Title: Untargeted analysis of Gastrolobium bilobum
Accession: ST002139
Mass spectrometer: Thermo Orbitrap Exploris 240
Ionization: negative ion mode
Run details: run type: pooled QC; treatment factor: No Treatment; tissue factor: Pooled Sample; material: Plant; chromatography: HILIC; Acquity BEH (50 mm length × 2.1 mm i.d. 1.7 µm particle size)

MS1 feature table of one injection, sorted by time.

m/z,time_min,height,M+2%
477.1820,2.00,3.5e4,-
413.0290,2.01,4.0e4,-
425.0915,2.01,3.8e4,-
210.9835,2.01,3.7e4,-
397.0965,2.01,4.9e5,-
302.0729,2.01,4.4e5,-
346.0989,2.01,4.1e5,-
283.1034,2.01,4.0e5,-
275.0541,2.01,3.9e5,-
353.0703,2.01,3.4e5,-
389.1304,2.01,3.3e5,-
319.0801,2.01,2.6e5,-
433.1573,2.01,1.7e5,-
321.0784,2.01,8.3e4,-
345.1039,2.02,2.0e5,-
174.0772,2.02,1.2e5,-
493.1775,2.02,9.6e4,-
449.1513,2.02,8.9e4,-
203.0288,2.02,7.5e4,-
296.9816,2.02,7.0e4,-
254.0155,2.02,6.7e4,-
375.1145,2.02,6.2e4,-
245.0139,2.02,5.6e4,-
463.1668,2.02,4.6e4,-
258.9788,2.02,2.4e5,-
319.0650,2.02,1.2e5,-
305.0126,2.02,1.2e5,-
273.9787,2.02,1.1e5,-
209.0731,2.02,3.7e4,-
186.0384,2.03,3.3e5,-
304.0341,2.03,3.1e5,-
519.1930,2.03,2.2e5,-
332.0965,2.03,1.9e5,-
254.0259,2.03,9.9e4,-
289.0400,2.03,7.2e4,-
363.0910,2.03,6.9e4,-
393.1015,2.03,6.3e4,-
365.0210,2.03,5.8e4,-
174.9561,2.03,4.7e4,-
423.1121,2.03,6.8e4,-
541.0765,2.03,3.7e4,-
347.0597,2.03,3.8e5,-
327.0310,2.03,3.4e5,-
288.9546,2.03,2.1e5,-
461.1512,2.03,1.2e5,-
297.0829,2.03,1.1e5,-
349.0750,2.03,6.7e4,-
463.0060,2.03,6.2e4,-
355.0459,2.04,2.0e5,-
327.0936,2.04,1.4e5,-
395.0185,2.04,1.3e5,-
473.0887,2.04,1.1e5,-
277.0372,2.04,8.8e4,-
275.0176,2.04,5.6e4,-
217.9919,2.04,5.1e4,-
194.9886,2.04,5.1e4,-
503.1617,2.04,4.1e4,-
254.0518,2.04,4.8e5,-
217.0831,2.04,3.7e5,-
290.9524,2.04,1.5e5,-
399.9718,2.04,1.2e5,-
290.9811,2.04,8.9e4,-
239.0651,2.04,7.2e4,-
289.0168,2.04,6.4e4,-
192.0537,2.04,5.3e4,-
467.9586,2.04,4.4e4,-
325.0778,2.05,4.6e5,-
375.0522,2.05,4.4e5,-
93.0079,2.05,4.4e5,-
357.1039,2.05,1.9e5,-
192.0651,2.05,5.3e4,-
371.1197,2.05,2.1e5,-
329.9899,2.05,7.0e4,-
448.0310,2.05,6.3e4,-
365.0719,2.05,5.5e4,-
229.0013,2.05,4.7e4,-
384.0869,2.06,8.5e4,-
91.0002,2.06,3.1e5,-
523.0894,2.06,1.1e5,-
326.0811,2.06,6.5e4,-
203.9366,2.07,1.1e5,-
186.9343,2.07,1.0e5,-
267.9527,2.07,6.8e4,-
185.9474,2.07,1.5e5,-
157.9314,2.07,1.5e5,-
175.0613,2.07,1.5e5,-
249.9424,2.07,1.4e5,-
189.9403,2.07,1.3e5,-
143.9521,2.07,1.2e5,-
175.9418,2.07,9.8e4,-
142.9446,2.07,7.5e4,-
228.9867,2.07,6.8e4,-
477.1458,2.07,4.3e5,-
299.9192,2.07,3.9e5,-
729.2311,2.07,3.7e5,-
188.9415,2.07,3.1e5,-
52.7927,2.07,3.0e5,-
482.0372,2.07,2.7e5,-
489.1459,2.07,2.4e5,-
642.0353,2.07,1.1e5,-
